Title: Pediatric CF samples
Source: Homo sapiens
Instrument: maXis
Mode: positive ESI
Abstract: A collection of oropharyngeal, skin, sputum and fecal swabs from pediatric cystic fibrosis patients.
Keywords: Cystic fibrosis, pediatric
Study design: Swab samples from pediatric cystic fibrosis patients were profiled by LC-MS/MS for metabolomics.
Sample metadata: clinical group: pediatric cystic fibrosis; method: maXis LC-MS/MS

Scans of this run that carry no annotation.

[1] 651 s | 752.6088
  178.112/9
  195.102/9
  211.210/11
  235.162/11
  272.265/9
  310.275/14
  311.290/40
  312.293/13
  313.130/9
  375.325/9
  401.237/9
  411.363/18
  465.341/16
  467.283/14
  471.302/17
  683.467/13
  749.505/19
  749.546/22
  749.610/21
  750.522/20
  750.610/20
  752.606/100

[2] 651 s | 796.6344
  169.122/10
  177.111/6
  184.072/8
  227.200/7
  250.255/7
  283.178/7
  286.181/7
  309.281/8
  311.291/13
  312.294/7
  409.395/7
  415.252/7
  485.269/8
  503.323/6
  521.424/9
  563.364/8
  603.468/8
  663.459/11
  726.170/8
  792.674/11
  793.605/13
  796.626/100

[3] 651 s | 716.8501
  117.092/24
  158.965/9
  175.131/14
  215.144/10
  233.174/29
  283.261/100
  284.268/7
  307.262/15
  349.254/9
  369.231/7
  369.337/9
  387.233/14
  389.252/10
  411.364/7
  432.329/9
  465.340/9
  616.463/7
  680.462/9
  713.508/7
  713.563/7
  714.522/11
  714.587/9

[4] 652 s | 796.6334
  100.111/7
  117.091/6
  151.107/11
  156.945/7
  157.126/6
  205.118/7
  227.179/12
  241.219/6
  263.156/7
  279.199/6
  302.214/7
  310.290/15
  311.285/10
  501.284/7
  505.336/8
  525.310/7
  659.468/6
  793.535/8
  793.575/10
  794.428/6
  794.584/11
  796.633/100

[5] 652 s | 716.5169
  157.122/18
  175.131/14
  227.125/7
  233.173/11
  234.189/7
  273.196/6
  283.262/100
  291.222/16
  323.150/8
  349.259/12
  387.235/7
  403.235/8
  505.347/8
  511.433/12
  521.390/7
  539.429/8
  563.373/11
  679.455/8
  681.529/10
  682.533/7
  713.531/8
  714.548/18

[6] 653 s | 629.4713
  81.073/10
  135.117/9
  150.107/9
  191.104/10
  209.144/9
  233.073/9
  264.282/10
  279.234/9
  283.263/46
  284.261/10
  309.279/13
  317.174/42
  325.192/9
  329.254/9
  343.183/23
  343.233/13
  345.156/9
  345.200/100
  347.210/14
  375.248/17
  627.461/18
  629.465/71

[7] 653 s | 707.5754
  97.099/5
  123.039/6
  141.164/6
  175.147/9
  191.119/6
  232.118/5
  253.195/5
  283.258/7
  291.153/5
  311.286/7
  312.293/5
  313.193/5
  365.132/26
  366.143/10
  411.369/8
  429.284/7
  474.311/5
  572.473/5
  687.476/5
  704.509/7
  705.508/14
  707.581/100

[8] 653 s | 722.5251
  115.074/15
  117.090/34
  157.123/27
  175.132/46
  186.124/23
  195.147/11
  215.148/15
  233.175/30
  244.165/11
  283.263/100
  284.265/21
  291.215/13
  389.251/16
  438.284/9
  447.291/26
  467.308/10
  505.331/17
  525.350/11
  563.376/17
  621.417/18
  679.460/21
  720.632/42

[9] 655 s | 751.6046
  108.085/3
  115.075/3
  149.134/3
  177.162/3
  227.202/6
  283.258/3
  309.277/11
  310.281/14
  311.290/12
  312.291/5
  343.192/4
  351.218/5
  353.224/4
  411.378/4
  465.330/3
  725.819/3
  747.543/4
  748.538/5
  748.586/4
  749.486/5
  749.618/7
  751.606/100

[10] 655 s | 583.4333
  95.047/9
  107.087/20
  109.072/8
  153.098/11
  167.106/8
  175.109/9
  177.124/12
  205.075/9
  207.134/11
  245.149/8
  259.159/8
  266.324/8
  275.162/15
  283.263/13
  299.114/8
  299.161/100
  300.159/20
  301.170/12
  327.195/13
  581.466/11
  581.496/12
  583.428/60

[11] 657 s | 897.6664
  99.078/38
  115.074/43
  117.091/38
  157.124/50
  159.135/62
  175.132/100
  176.132/34
  215.148/28
  215.162/36
  233.175/81
  262.193/34
  299.732/26
  357.770/30
  389.253/28
  407.292/34
  447.303/27
  505.341/25
  621.428/30
  679.464/29
  737.509/24
  895.669/24
  897.663/83

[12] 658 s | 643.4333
  109.100/6
  123.110/7
  147.108/6
  151.079/6
  163.115/6
  227.119/9
  233.077/34
  261.145/6
  297.240/8
  303.188/6
  321.192/6
  333.161/14
  357.196/7
  359.182/17
  361.211/9
  385.235/14
  387.222/7
  387.259/8
  388.264/8
  389.231/21
  641.470/20
  643.432/100

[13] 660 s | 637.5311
  81.071/30
  107.086/42
  125.101/42
  127.079/30
  167.104/32
  186.123/26
  195.096/32
  205.193/25
  207.140/26
  219.173/27
  275.159/27
  293.168/42
  325.200/46
  327.230/57
  337.098/36
  337.123/48
  355.190/30
  420.195/25
  429.333/26
  634.498/35
  635.458/98
  635.494/100

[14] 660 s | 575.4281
  93.081/7
  102.054/6
  125.130/7
  155.108/6
  163.113/11
  163.147/6
  182.186/8
  219.105/7
  256.239/8
  261.109/8
  283.264/7
  291.149/10
  311.295/19
  313.240/6
  317.223/9
  319.208/7
  337.100/17
  368.362/12
  572.442/9
  573.402/11
  573.460/14
  575.430/100

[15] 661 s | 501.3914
  121.098/10
  131.082/8
  137.095/6
  147.116/7
  158.087/7
  187.150/8
  191.098/6
  199.165/16
  200.169/7
  214.091/5
  217.116/7
  227.198/7
  229.115/6
  254.872/6
  278.139/10
  433.286/8
  499.270/8
  499.375/8
  501.386/100

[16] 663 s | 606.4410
  115.074/15
  117.091/61
  157.119/15
  175.133/29
  186.123/31
  211.095/14
  233.174/13
  281.253/15
  291.220/17
  302.212/13
  319.185/64
  320.194/16
  331.203/17
  351.226/13
  387.234/13
  389.251/40
  447.292/31
  496.321/15
  505.332/39
  563.378/33
  603.456/100
  604.458/75

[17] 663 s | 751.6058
  127.079/2
  165.132/3
  167.100/3
  206.094/3
  226.953/3
  227.199/18
  305.202/4
  309.275/8
  310.280/13
  311.292/12
  312.294/2
  395.199/3
  461.298/3
  465.333/2
  469.296/6
  497.327/3
  726.160/2
  747.585/3
  748.647/5
  749.536/3
  749.601/8
  751.603/100

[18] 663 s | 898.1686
  115.075/28
  117.091/62
  157.122/52
  175.131/100
  186.123/72
  206.139/22
  215.144/55
  233.174/81
  244.164/53
  273.185/58
  291.215/43
  302.209/36
  349.257/22
  389.247/25
  447.295/27
  505.341/30
  563.376/29
  621.417/30
  679.456/38
  737.503/25
  795.544/23
  898.165/39

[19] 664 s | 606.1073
  115.077/11
  117.093/18
  157.123/12
  175.132/17
  215.153/11
  233.174/15
  273.178/9
  291.215/9
  319.187/90
  320.192/15
  331.205/11
  371.237/10
  389.249/23
  429.286/10
  445.271/10
  447.286/27
  467.305/9
  505.339/28
  506.340/13
  563.374/12
  603.460/100
  604.460/40

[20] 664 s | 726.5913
  175.133/10
  313.198/9
  331.205/16
  380.236/11
  389.249/22
  409.263/23
  438.284/12
  438.786/12
  447.292/19
  467.306/19
  467.807/10
  505.337/28
  525.351/12
  526.349/9
  554.367/10
  563.373/22
  621.417/18
  679.458/20
  680.455/10
  723.569/36
  724.578/20
  726.590/100

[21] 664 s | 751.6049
  123.083/2
  135.122/2
  147.115/3
  149.129/3
  189.169/2
  227.199/20
  228.206/4
  233.111/2
  283.260/3
  309.274/11
  310.279/7
  311.293/14
  421.353/2
  499.386/3
  627.464/2
  725.829/3
  748.541/5
  748.588/5
  749.550/4
  749.604/9
  749.692/2
  751.604/100

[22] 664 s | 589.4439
  123.114/7
  159.117/8
  186.139/9
  220.182/7
  227.199/7
  233.115/7
  262.937/8
  269.191/10
  279.153/8
  291.159/10
  292.164/8
  303.159/13
  305.171/79
  306.177/12
  307.185/7
  333.203/9
  496.833/11
  504.335/11
  587.408/16
  587.453/31
  587.550/43
  589.440/100

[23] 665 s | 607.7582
  115.074/21
  117.090/59
  157.101/33
  157.120/27
  175.134/47
  233.172/49
  234.176/20
  313.199/31
  319.186/32
  320.190/38
  331.207/24
  389.250/38
  409.274/20
  423.355/19
  438.285/25
  447.289/100
  448.295/50
  505.335/90
  563.373/72
  604.465/55
  605.435/35
  605.477/58

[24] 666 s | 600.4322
  175.138/11
  179.108/17
  205.081/16
  218.125/10
  243.172/12
  261.184/33
  279.194/34
  280.199/17
  315.170/11
  317.174/45
  319.191/91
  320.191/21
  389.245/11
  411.362/69
  412.364/11
  443.349/100
  444.349/30
  445.352/15
  485.357/17
  505.328/10
  598.472/10
  600.434/30

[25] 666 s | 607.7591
  117.090/46
  157.126/25
  175.132/51
  186.125/28
  215.143/36
  233.173/44
  255.156/20
  319.191/40
  320.192/47
  331.204/42
  380.246/26
  389.249/81
  409.262/28
  438.291/23
  447.292/100
  448.302/20
  503.323/21
  505.336/83
  506.344/20
  563.375/48
  604.460/69
  605.459/70

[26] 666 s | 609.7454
  117.086/15
  118.096/9
  175.131/14
  183.101/17
  186.126/14
  233.172/13
  291.156/10
  331.209/8
  351.251/8
  389.245/12
  390.257/16
  409.267/10
  447.292/48
  448.297/19
  505.329/32
  525.352/11
  563.376/22
  564.376/10
  606.461/9
  607.474/21
  607.529/10
  609.746/100

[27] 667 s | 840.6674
  157.122/8
  175.128/11
  227.201/15
  228.205/10
  233.174/10
  253.203/8
  289.136/7
  311.233/7
  311.282/7
  359.293/7
  447.293/7
  796.564/7
  836.661/8
  836.702/15
  837.525/7
  837.575/13
  837.655/9
  837.724/13
  838.562/10
  838.637/14
  838.693/14
  840.669/100

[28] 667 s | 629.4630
  115.075/9
  215.178/11
  229.189/9
  233.073/48
  283.261/100
  284.262/9
  301.185/10
  307.262/33
  315.150/10
  317.168/20
  319.188/56
  343.187/16
  345.200/29
  347.219/47
  371.260/14
  372.265/12
  373.229/18
  397.378/10
  569.460/10
  627.450/19
  627.539/9
  629.466/58

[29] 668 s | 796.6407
  133.082/6
  145.100/9
  158.968/9
  177.113/11
  227.199/96
  228.202/19
  229.201/8
  309.274/8
  311.271/7
  311.299/18
  337.100/7
  359.287/6
  451.374/6
  459.266/6
  521.371/6
  726.155/5
  792.621/8
  792.696/8
  793.544/6
  793.684/7
  794.625/7
  796.639/100

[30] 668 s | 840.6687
  117.093/6
  133.088/5
  186.120/8
  227.200/100
  228.203/20
  251.180/6
  261.146/9
  277.213/5
  283.260/7
  309.278/7
  311.282/5
  389.245/6
  447.297/7
  529.400/6
  629.460/5
  642.418/6
  643.441/5
  679.454/7
  836.635/5
  837.690/6
  838.628/5
  840.669/58

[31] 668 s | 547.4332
  111.118/9
  175.107/8
  185.044/7
  189.162/11
  199.177/7
  233.113/16
  233.149/6
  235.129/100
  235.234/11
  236.134/12
  237.144/8
  243.161/6
  253.149/6
  263.159/11
  284.261/6
  289.173/10
  343.293/7
  345.245/7
  506.406/7
  545.363/10
  545.413/27
  547.432/38

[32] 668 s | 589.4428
  209.103/8
  251.130/7
  261.146/18
  273.108/6
  275.166/23
  277.143/7
  283.267/6
  284.265/8
  301.173/12
  302.186/9
  305.172/100
  306.176/19
  319.179/15
  326.335/6
  333.201/10
  467.300/8
  496.819/5
  521.380/14
  587.419/22
  587.470/10
  587.554/29
  589.447/59

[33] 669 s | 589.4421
  143.089/6
  165.085/5
  165.134/6
  211.152/5
  217.124/15
  261.145/13
  275.166/16
  276.160/8
  277.142/5
  301.176/10
  302.181/12
  303.152/15
  303.196/8
  305.174/100
  306.176/20
  554.432/5
  586.453/8
  587.437/19
  587.476/17
  587.553/23
  587.711/6
  589.443/59

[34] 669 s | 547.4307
  147.116/6
  160.118/6
  172.009/6
  199.169/7
  200.174/7
  233.112/16
  234.111/11
  235.129/100
  235.956/7
  236.108/6
  236.138/10
  261.153/12
  263.156/8
  264.271/6
  283.260/12
  290.179/6
  325.236/6
  337.108/9
  338.926/6
  525.357/6
  545.423/24
  547.434/40

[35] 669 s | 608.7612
  117.090/35
  211.092/17
  233.175/35
  255.150/18
  273.188/20
  277.182/16
  313.204/24
  331.207/26
  371.240/25
  380.750/23
  389.249/100
  447.294/89
  448.292/30
  467.311/28
  487.324/26
  496.827/19
  503.315/19
  505.334/49
  563.377/30
  564.374/29
  605.463/54
  606.457/34

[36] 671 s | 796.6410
  108.059/7
  109.102/6
  125.132/6
  133.083/10
  158.960/8
  177.109/7
  227.200/100
  228.202/23
  260.244/7
  272.270/7
  309.280/6
  310.282/6
  311.294/8
  333.001/6
  337.278/11
  349.192/8
  481.320/6
  515.299/7
  744.181/6
  794.500/6
  794.582/8
  796.643/84

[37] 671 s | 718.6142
  87.044/3
  115.078/3
  117.091/8
  157.122/2
  175.132/9
  233.174/5
  283.262/100
  284.265/19
  291.216/4
  307.260/17
  308.263/5
  309.279/3
  323.256/8
  324.257/3
  389.249/3
  447.288/5
  505.337/7
  506.350/3
  563.378/3
  621.420/3
  679.461/7
  715.523/4

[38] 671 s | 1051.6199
  89.059/5
  211.180/4
  226.956/4
  453.014/5
  454.034/8
  455.037/5
  509.093/5
  527.091/7
  583.158/9
  587.473/4
  621.110/5
  640.251/7
  819.605/5
  826.440/6
  895.658/4
  914.126/5
  1004.896/4
  1047.631/4
  1048.731/5
  1049.602/17
  1049.763/9
  1051.623/100

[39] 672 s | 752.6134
  127.081/4
  149.096/4
  151.112/3
  167.109/4
  195.095/4
  207.134/4
  227.200/71
  228.203/12
  255.247/3
  311.291/7
  353.221/3
  361.199/4
  411.355/4
  412.377/4
  469.295/3
  509.410/3
  685.492/4
  748.560/3
  749.500/6
  749.572/8
  750.600/3
  752.606/100

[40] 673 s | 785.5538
  99.082/16
  117.091/21
  309.287/14
  331.212/16
  351.219/22
  389.259/15
  409.263/14
  438.290/30
  447.298/32
  467.300/15
  467.805/17
  496.320/17
  496.828/23
  525.840/16
  621.417/27
  679.459/17
  737.502/27
  782.595/20
  783.534/90
  783.637/15
  783.866/100
  785.553/69

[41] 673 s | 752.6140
  175.136/3
  183.212/4
  184.073/5
  217.202/3
  227.199/100
  228.205/16
  231.179/3
  271.222/4
  283.158/3
  309.275/4
  310.279/9
  311.293/5
  331.188/4
  403.240/5
  411.364/7
  465.332/3
  717.525/4
  725.829/5
  749.541/4
  749.603/5
  750.566/7
  752.610/86

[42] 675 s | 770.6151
  87.047/4
  117.091/7
  118.096/4
  125.094/5
  137.104/4
  184.065/4
  193.126/4
  226.947/4
  251.187/4
  284.263/5
  291.216/5
  300.301/4
  307.223/4
  447.289/12
  485.283/8
  487.268/5
  487.304/5
  612.458/6
  767.604/32
  768.544/10
  768.604/25
  770.621/100

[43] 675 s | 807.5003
  175.131/2
  283.261/17
  307.266/8
  308.267/3
  310.279/2
  323.257/6
  324.259/3
  337.104/37
  338.109/4
  351.294/2
  381.266/7
  493.384/100
  494.386/32
  495.391/6
  549.416/2
  803.571/3
  803.672/2
  804.554/3
  804.598/3
  804.653/2
  805.587/3
  805.651/3

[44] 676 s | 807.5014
  227.170/2
  283.262/12
  284.263/3
  307.260/6
  309.279/2
  323.255/3
  324.266/4
  337.104/38
  338.102/4
  339.101/2
  381.255/4
  493.386/100
  494.386/31
  495.387/7
  673.516/2
  772.663/2
  783.533/2
  803.583/2
  804.596/3
  804.646/2
  805.558/3
  805.638/3

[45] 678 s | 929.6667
  117.091/36
  175.133/47
  215.144/22
  215.161/21
  233.174/48
  264.183/29
  270.703/29
  273.189/37
  302.204/23
  389.247/22
  407.307/22
  447.287/36
  621.418/23
  679.463/27
  737.502/34
  795.571/22
  925.647/20
  926.682/32
  927.174/28
  927.652/30
  927.690/39
  929.667/100

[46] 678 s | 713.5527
  135.114/6
  175.112/6
  225.166/6
  227.204/22
  228.205/16
  241.154/8
  283.260/8
  323.255/24
  377.221/9
  385.219/7
  427.243/7
  429.266/6
  431.330/6
  563.380/10
  597.404/6
  621.412/6
  646.478/6
  709.592/18
  710.598/27
  711.518/11
  711.575/14
  713.557/100

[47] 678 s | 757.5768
  109.099/6
  135.116/8
  147.119/10
  189.111/6
  227.199/20
  228.201/12
  233.181/6
  245.222/7
  307.262/7
  323.258/13
  335.309/6
  339.292/9
  396.376/6
  403.260/6
  411.359/12
  471.307/7
  753.608/8
  754.622/15
  755.519/9
  755.567/15
  755.627/8
  757.577/100

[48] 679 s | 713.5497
  149.094/7
  165.090/6
  193.142/5
  205.163/5
  207.100/5
  227.197/7
  228.206/7
  282.281/6
  304.194/5
  323.251/15
  403.239/6
  429.264/5
  443.348/9
  505.327/5
  621.414/5
  645.434/5
  647.454/5
  709.605/7
  710.592/14
  711.544/11
  711.587/10
  713.549/100

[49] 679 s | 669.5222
  133.102/4
  179.142/4
  227.201/12
  228.198/4
  247.169/4
  307.266/5
  323.254/20
  343.219/6
  365.133/16
  365.210/8
  385.196/10
  385.231/5
  387.251/24
  389.238/7
  401.235/6
  599.467/10
  600.471/7
  666.458/8
  666.555/10
  667.525/14
  667.588/5
  669.521/100

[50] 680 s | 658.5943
  165.162/5
  177.108/7
  196.129/5
  249.107/9
  284.271/6
  309.276/100
  310.278/23
  311.290/12
  312.294/5
  319.190/5
  343.221/7
  345.199/16
  345.243/12
  373.200/5
  377.203/6
  399.214/5
  403.249/8
  403.319/6
  655.454/8
  655.500/5
  656.509/8
  658.587/7

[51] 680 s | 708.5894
  90.068/2
  97.130/2
  107.084/3
  119.090/3
  139.072/2
  227.167/2
  227.199/100
  228.205/9
  255.227/3
  293.166/2
  309.277/2
  310.282/3
  311.293/5
  312.291/4
  313.297/3
  365.135/17
  366.136/3
  705.475/3
  705.531/3
  705.581/2
  706.522/3
  708.579/68

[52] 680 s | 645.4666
  93.068/7
  137.099/7
  147.186/7
  151.104/12
  175.148/8
  233.079/8
  235.094/7
  301.179/15
  333.169/21
  335.177/7
  345.204/9
  363.266/33
  370.245/8
  387.249/66
  388.251/24
  451.349/8
  452.333/7
  483.370/7
  501.396/7
  511.992/9
  643.481/46
  645.471/100

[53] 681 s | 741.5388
  87.042/14
  117.092/20
  134.116/12
  137.107/12
  175.132/39
  226.951/12
  233.174/35
  273.184/17
  297.285/16
  309.278/49
  337.100/12
  359.220/14
  371.241/22
  397.385/14
  466.288/13
  505.328/18
  679.463/18
  680.456/17
  737.580/20
  738.576/25
  739.587/53
  741.542/100

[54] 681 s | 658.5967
  123.120/6
  161.133/6
  201.160/6
  249.112/13
  307.262/6
  309.277/100
  309.337/7
  310.283/32
  311.289/23
  319.184/6
  343.191/6
  343.234/6
  345.237/28
  375.248/6
  401.257/5
  403.246/9
  404.246/5
  474.350/7
  519.398/6
  599.473/6
  655.494/12
  656.513/10

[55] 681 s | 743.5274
  117.092/10
  161.116/7
  214.138/7
  233.175/14
  234.178/6
  273.250/6
  309.278/100
  310.278/8
  335.293/8
  353.305/7
  353.337/8
  389.239/6
  397.378/7
  447.297/9
  465.375/6
  505.339/6
  547.408/7
  612.925/6
  621.409/6
  725.580/6
  740.586/12
  741.541/38

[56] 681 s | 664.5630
  129.058/4
  133.100/4
  165.088/3
  175.109/7
  177.127/4
  193.124/5
  226.950/9
  227.200/100
  228.202/11
  286.222/4
  309.276/4
  311.297/6
  312.292/6
  361.231/7
  365.134/5
  383.219/5
  554.369/6
  575.520/3
  599.461/8
  661.544/4
  662.475/6
  662.932/3

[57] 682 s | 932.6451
  115.075/24
  157.119/20
  175.132/35
  215.143/32
  233.172/36
  244.160/28
  273.185/20
  291.217/39
  302.207/20
  331.233/33
  389.254/21
  505.336/30
  563.376/28
  679.452/30
  795.543/37
  929.169/41
  929.663/81
  930.163/93
  930.637/37
  930.677/41
  931.130/36
  932.646/100

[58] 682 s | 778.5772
  115.074/22
  117.090/83
  157.121/50
  159.138/24
  175.132/100
  233.175/94
  244.165/26
  273.189/22
  291.215/43
  351.217/22
  389.250/26
  407.293/29
  425.323/20
  447.294/31
  505.336/42
  554.368/21
  563.372/28
  621.426/31
  679.455/24
  737.500/51
  775.559/34
  778.570/67

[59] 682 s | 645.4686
  135.116/7
  165.095/8
  172.133/7
  189.161/7
  207.065/8
  283.261/13
  309.265/8
  309.281/8
  317.170/13
  333.169/41
  334.169/8
  335.182/9
  359.217/14
  363.260/32
  369.219/22
  387.247/70
  388.247/18
  389.232/8
  409.042/8
  642.482/10
  643.487/74
  645.465/100

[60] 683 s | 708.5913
  89.059/2
  123.114/2
  139.082/1
  149.133/2
  163.068/1
  167.107/3
  225.143/2
  227.200/100
  228.203/8
  229.159/1
  229.205/3
  235.158/2
  297.233/2
  309.278/2
  310.279/2
  310.354/2
  311.292/7
  312.306/3
  365.136/7
  395.260/2
  706.510/3
  708.584/50

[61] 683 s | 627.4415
  115.073/12
  117.091/27
  157.126/16
  175.133/18
  233.173/26
  291.216/13
  302.210/14
  307.263/44
  313.193/14
  323.258/30
  369.240/18
  380.239/17
  389.251/48
  409.267/13
  411.361/16
  447.293/32
  448.293/18
  505.333/40
  561.365/12
  563.374/23
  621.417/49
  625.495/100

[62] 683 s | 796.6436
  121.102/6
  133.108/5
  146.985/5
  203.174/5
  213.172/6
  227.201/100
  228.207/10
  243.166/5
  283.265/6
  297.279/11
  309.279/6
  310.281/11
  379.205/6
  441.272/4
  443.361/4
  459.272/7
  493.386/5
  735.526/5
  744.844/5
  792.664/6
  794.575/5
  796.638/76

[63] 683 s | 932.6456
  117.089/22
  157.123/21
  175.132/31
  215.143/21
  233.173/23
  244.165/19
  273.186/11
  389.258/21
  447.296/15
  563.377/13
  621.410/32
  679.461/21
  680.456/14
  737.512/14
  795.544/14
  928.663/14
  929.162/54
  929.666/100
  930.165/39
  930.665/58
  930.733/12
  932.642/90
